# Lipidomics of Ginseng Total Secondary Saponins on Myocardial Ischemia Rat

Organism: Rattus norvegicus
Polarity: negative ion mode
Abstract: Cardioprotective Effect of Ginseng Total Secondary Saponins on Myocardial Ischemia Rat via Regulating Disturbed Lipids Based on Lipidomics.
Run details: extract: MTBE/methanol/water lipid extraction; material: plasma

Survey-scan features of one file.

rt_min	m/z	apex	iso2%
9.54	620.394	5.0e3	-
9.54	466.331	2.9e3	-
9.56	581.458	6.2e3	-
9.58	677.456	9.0e3	-
9.58	582.369	6.7e3	-
9.58	850.599	3.6e3	-
9.58	585.386	2.1e3	-
9.59	464.315	9.0e3	-
9.61	580.399	4.7e3	-
9.67	791.492	1.3e3	-
9.70	760.418	5.4e3	-
9.70	826.599	3.2e3	-
9.72	697.443	4.2e3	-
9.74	740.473	2.4e3	-
9.76	489.326	6.6e3	-
9.76	605.456	6.4e3	-
9.76	776.414	3.8e3	-
9.76	740.454	6.6e2	-
9.78	949.674	8.0e3	-
9.78	966.663	5.8e3	-
9.78	610.419	5.3e3	-
9.78	1003.691	3.8e3	-
9.78	989.676	3.4e3	-
9.78	939.644	3.2e3	-
9.78	877.662	2.8e3	-
9.78	608.319	1.3e3	-
9.80	581.456	7.4e3	-
9.80	540.332	6.6e3	-
9.80	643.426	4.6e3	-
9.80	627.409	4.0e3	-
9.80	940.647	3.2e3	-
9.80	564.332	1.9e3	-
9.83	730.372	6.5e3	-
9.83	606.415	6.3e3	-
9.94	463.290	8.3e3	-
9.98	758.403	4.1e3	-
10.00	748.374	5.2e3	-
10.00	712.398	3.9e3	-
10.01	727.303	7.3e3	-
10.03	664.381	6.6e3	-
10.03	613.384	3.5e3	-
10.05	586.365	2.5e3	-
10.07	568.354	2.2e3	-
10.14	718.446	7.1e3	-
10.14	690.396	3.0e3	-
10.18	792.409	7.4e3	-
10.18	694.446	4.4e3	-
10.20	966.663	4.9e3	-
10.20	939.644	4.8e3	-
10.20	722.462	2.6e3	-
10.21	601.280	9.1e3	-
10.21	721.545	9.0e3	-
10.21	669.267	5.6e3	-
10.21	511.310	4.6e3	-
10.21	737.254	4.0e3	-
10.21	600.391	3.1e3	-
10.23	595.263	2.1e3	-
10.29	775.393	1.3e4	-
10.31	730.408	4.8e3	-
10.31	712.397	4.4e3	-
10.31	479.025	1.8e3	-
10.32	648.425	7.0e3	-
10.32	580.399	3.6e3	-
10.32	732.388	2.7e3	-
10.32	477.028	2.2e3	-
10.34	564.331	1.9e3	-
10.34	512.986	1.6e3	-
10.34	498.971	1.5e3	-
10.36	613.521	9.2e3	-
10.36	466.308	7.8e3	-
10.36	627.409	5.2e3	-
10.36	742.500	4.8e3	-
10.38	838.595	6.3e3	-
10.38	585.487	5.5e3	-
10.38	966.663	5.4e3	-
10.38	517.358	3.7e3	-
10.38	950.676	3.7e3	-
10.38	1003.691	3.4e3	-
10.38	610.419	3.3e3	-
10.38	740.476	2.5e3	-
10.40	521.266	3.0e3	-
10.41	608.430	8.7e3	-
10.41	494.362	4.7e3	-
10.43	479.321	6.5e3	-
10.43	610.410	6.1e3	-
10.43	790.429	6.0e3	-
10.43	492.347	5.0e3	-
10.43	807.420	4.2e3	-
10.43	493.041	1.9e3	-
10.45	636.350	2.3e3	-
10.45	527.002	2.1e3	-
10.47	997.675	6.2e3	-
10.47	491.044	2.8e3	-
10.49	670.447	7.8e3	-
10.49	842.326	3.2e3	-
10.49	774.434	1.8e3	-
10.49	558.967	1.0e3	-
10.51	636.425	4.2e3	-
10.51	773.396	4.0e3	-
10.51	525.005	2.5e3	-
10.56	757.402	7.5e3	-
10.56	758.440	6.4e3	-
10.56	745.491	6.4e3	-
10.56	980.677	6.0e3	-
10.56	744.159	3.4e3	-
10.56	744.185	3.4e3	-
10.56	744.714	3.3e3	-
10.56	744.754	3.2e3	-
10.56	744.139	2.9e3	-
10.56	744.727	2.8e3	-
10.56	744.152	2.7e3	-
10.56	745.183	2.6e3	-
10.56	744.172	2.5e3	-
10.56	744.127	2.5e3	-
10.56	744.790	2.2e3	-
10.56	745.013	2.1e3	-
10.56	745.096	2.0e3	-
10.56	743.897	1.8e3	-
10.56	743.635	1.1e3	-
10.58	826.332	4.5e3	-
10.58	736.358	3.4e3	-
10.58	735.377	2.6e3	-
10.58	744.034	1.6e3	-
10.60	634.447	7.7e3	-
10.60	761.460	1.2e3	-
10.61	663.473	5.4e3	-
10.67	581.141	8.0e3	-
10.69	607.422	4.7e3	-
10.71	597.365	1.0e4	-
10.71	619.347	3.9e3	-
10.71	493.336	2.9e3	-
10.78	692.412	4.8e3	-
10.78	591.464	1.8e3	-
10.80	577.376	8.4e3	-
10.80	734.504	6.4e3	-
10.89	791.492	2.0e3	-
10.94	505.333	7.8e3	-
10.94	627.409	5.2e3	-
10.94	522.323	4.4e3	-
10.94	743.599	3.5e3	-
10.96	621.438	6.0e3	-
10.96	600.391	3.1e3	-
10.98	923.509	2.9e3	-
10.98	939.645	2.4e3	-
11.00	762.427	1.0e4	-
11.02	789.445	3.9e3	-
11.02	858.551	1.1e3	-
11.03	610.446	5.8e3	-
11.03	593.552	4.8e3	-
11.05	894.477	4.3e3	-
11.07	621.401	1.2e4	-
11.07	698.477	1.1e4	-
11.09	542.422	5.9e3	-
11.09	636.462	3.6e3	-
11.16	805.412	1.4e3	-
11.18	878.482	3.6e3	-
11.20	735.399	1.3e3	-
11.25	852.459	5.5e3	-
11.27	642.386	1.2e4	-
11.27	615.367	9.2e3	-
11.27	664.368	9.1e3	-
11.27	637.349	7.4e3	-
11.27	717.519	7.0e3	-
11.27	715.366	7.0e3	-
11.27	691.483	6.3e3	-
11.27	930.476	4.5e3	-
11.27	783.354	3.1e3	-
11.27	732.357	2.8e3	-
11.27	705.337	2.1e3	-
11.31	925.523	1.9e3	-
11.34	881.520	2.3e3	-
11.36	790.457	8.0e3	-
11.36	800.487	5.1e3	-
11.38	568.363	7.7e3	-
11.38	817.552	5.1e3	-
11.38	720.444	4.8e3	-
11.40	573.321	4.0e3	-
11.40	522.323	3.7e3	-
11.40	506.336	3.6e3	-
11.42	672.150	4.3e3	-
11.42	723.147	3.1e3	-
11.49	791.492	2.3e3	-
11.51	763.562	8.7e3	-
11.51	842.557	4.2e3	-
11.51	886.584	3.2e3	-
11.53	731.535	4.4e3	-
11.54	610.351	6.3e3	-
11.54	845.508	5.3e3	-
11.58	854.500	8.3e3	-
11.58	804.474	7.9e3	-
11.58	814.502	7.6e3	-
11.60	769.551	3.5e3	-
11.62	666.472	3.7e3	-
11.65	872.546	4.0e3	-
11.65	846.586	2.3e3	-
11.69	691.483	6.9e3	-
11.69	787.523	4.8e3	-
11.69	725.510	2.6e3	-
11.69	745.423	1.5e3	-
11.71	750.437	8.5e3	-
